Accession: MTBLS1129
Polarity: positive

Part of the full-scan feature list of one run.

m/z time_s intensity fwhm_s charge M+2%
542.067 112 9.2e3 2 - -
327.060 112 8.4e3 2 - -
630.082 112 7.3e3 2 1 -
653.108 112 7.0e3 2 - -
70.012 112 5.1e3 51 - -
272.936 112 4.8e3 3 - -
334.520 112 4.6e3 3 - -
413.202 113 1.7e4 3 - -
136.061 113 8.0e3 3 - -
153.039 113 2.7e4 2 - -
307.066 113 1.1e4 2 - -
354.030 113 1.0e4 2 - -
641.791 113 6.2e3 2 2 -
236.995 113 4.7e3 3 - -
405.552 113 4.2e3 2 3 -
669.103 113 1.0e4 2 1 -
436.192 113 4.4e3 3 - -
800.458 114 1.7e4 2 1 -
263.068 114 1.2e4 4 1 -
400.733 114 9.7e3 2 2 -
374.703 114 1.2e4 2 - -
333.990 114 1.1e4 3 - -
318.163 114 8.6e3 2 - -
534.187 114 6.0e3 2 1 -
716.391 114 5.3e3 2 1 -
254.161 114 4.3e3 2 - -
119.071 114 2.4e4 2 - -
93.069 114 1.8e4 3 - -
572.138 114 1.6e4 2 - -
267.029 114 1.6e4 3 - -
204.033 114 1.4e4 3 - -
302.001 114 1.1e4 3 - -
250.142 114 1.0e4 2 - -
234.059 114 9.9e3 3 1 -
391.092 114 7.2e3 2 1 -
245.058 114 7.1e3 3 - -
388.084 114 5.2e3 2 - -
210.050 114 4.4e3 3 - -
107.048 114 4.4e3 3 - -
467.079 114 4.3e3 2 - -
